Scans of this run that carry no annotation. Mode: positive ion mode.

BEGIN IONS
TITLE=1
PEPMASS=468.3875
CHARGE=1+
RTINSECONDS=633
57.0685 108
89.0583 999
184.1102 246
END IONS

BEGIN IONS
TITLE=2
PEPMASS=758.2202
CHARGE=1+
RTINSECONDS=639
73.0453 66
147.0660 344
207.0252 105
221.0851 218
281.0493 858
282.0509 999
283.0524 108
284.0406 86
295.1026 94
341.0181 191
355.0682 249
356.0678 263
411.3429 74
429.0849 620
430.0906 250
431.0981 127
503.1042 457
504.1040 520
505.1020 197
506.1028 100
743.1850 226
758.2178 307
END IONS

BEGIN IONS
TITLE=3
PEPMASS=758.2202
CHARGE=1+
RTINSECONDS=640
73.0469 906
74.0445 305
147.0632 869
148.0676 155
207.0296 498
221.0824 467
265.0186 178
268.9955 96
281.0502 999
282.0484 331
283.0457 306
324.9815 195
326.9659 184
327.9643 143
341.0190 723
342.0160 323
343.0132 135
355.0700 211
399.0060 109
415.0370 333
462.9515 152
603.4736 119
END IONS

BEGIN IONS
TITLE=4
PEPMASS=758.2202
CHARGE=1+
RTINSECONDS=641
73.0472 117
74.0497 92
147.0631 119
207.0308 133
221.0852 170
266.9971 94
281.0493 592
282.0508 363
283.0477 103
295.1020 329
296.1021 147
355.0681 374
356.0675 154
415.0378 95
416.0409 90
429.0844 250
430.0898 166
431.0851 153
503.1035 999
504.1086 410
505.1084 332
758.2178 256
END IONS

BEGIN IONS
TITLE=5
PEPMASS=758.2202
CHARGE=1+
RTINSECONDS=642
221.0808 302
281.0507 999
282.0514 294
283.0467 119
284.0471 99
295.1015 208
341.0163 182
342.0156 114
343.0129 119
355.0688 519
356.0746 114
369.1133 110
415.0356 329
416.0339 173
429.0866 979
430.0874 398
431.0868 125
503.1048 724
504.1087 361
505.0992 464
506.1035 169
758.2234 573
END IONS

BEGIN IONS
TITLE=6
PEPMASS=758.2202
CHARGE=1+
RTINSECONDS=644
73.0471 50
147.0649 115
221.0838 190
222.0846 79
281.0505 999
282.0518 230
283.0465 157
295.1025 69
341.0185 145
342.0159 76
355.0702 143
356.0671 120
415.0376 82
416.0375 62
429.0869 431
430.0873 227
431.0861 133
503.1078 356
504.1066 325
505.1057 210
506.1047 64
758.2186 503
END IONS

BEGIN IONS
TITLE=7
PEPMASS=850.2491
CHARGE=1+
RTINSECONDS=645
149.0437 98
221.0837 80
223.0626 236
281.0492 498
297.0811 425
300.0804 89
341.0161 129
355.0684 619
356.0696 369
371.0988 999
372.1020 547
373.0982 292
429.0876 254
430.0850 195
445.1194 635
446.1214 162
447.1133 140
503.1027 188
504.1045 192
577.1204 90
593.1528 102
850.2507 117
END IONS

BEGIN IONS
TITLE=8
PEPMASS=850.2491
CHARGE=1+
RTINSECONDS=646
73.0457 260
74.0446 72
147.0644 84
207.0287 109
211.0263 61
221.0830 50
223.0622 341
225.0617 49
266.9982 145
281.0488 402
282.0512 177
283.0450 113
326.9635 36
341.0178 307
342.0154 108
343.0169 80
355.0683 999
356.0697 391
357.0693 284
358.0656 129
371.0991 87
429.0851 65
END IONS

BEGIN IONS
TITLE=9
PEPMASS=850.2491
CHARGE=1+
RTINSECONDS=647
67.0540 249
73.0461 999
148.0686 62
149.0638 209
221.0840 260
224.0653 223
266.9987 341
267.9968 95
268.9934 67
270.0019 114
281.0521 154
282.0451 68
341.0135 194
342.0137 171
343.0121 180
344.0157 152
355.0698 557
356.0707 406
357.0662 193
371.1079 99
429.0826 87
577.1237 225
END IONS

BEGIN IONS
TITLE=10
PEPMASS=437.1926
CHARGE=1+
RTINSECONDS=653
89.0592 205
133.0849 722
177.1118 281
203.1041 69
239.1506 365
276.8172 139
366.2459 42
366.8047 72
388.2918 25
437.1921 999
END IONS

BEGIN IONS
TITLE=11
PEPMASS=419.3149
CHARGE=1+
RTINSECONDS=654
57.0697 432
71.0863 241
149.0224 999
150.0314 57
END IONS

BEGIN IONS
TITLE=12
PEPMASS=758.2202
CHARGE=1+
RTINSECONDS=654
73.0460 248
147.0654 178
221.0831 350
223.0773 56
281.0500 999
282.0503 428
283.0493 286
295.1014 67
341.0179 119
343.0156 63
355.0685 379
356.0694 69
357.0665 73
415.0369 132
417.0288 64
429.0894 462
430.0882 244
431.0848 248
503.1051 653
504.1073 363
505.1042 339
758.2214 575
END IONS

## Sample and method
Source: Tunicata
Mass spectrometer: 6545 Q-TOF LC/MS
Preparation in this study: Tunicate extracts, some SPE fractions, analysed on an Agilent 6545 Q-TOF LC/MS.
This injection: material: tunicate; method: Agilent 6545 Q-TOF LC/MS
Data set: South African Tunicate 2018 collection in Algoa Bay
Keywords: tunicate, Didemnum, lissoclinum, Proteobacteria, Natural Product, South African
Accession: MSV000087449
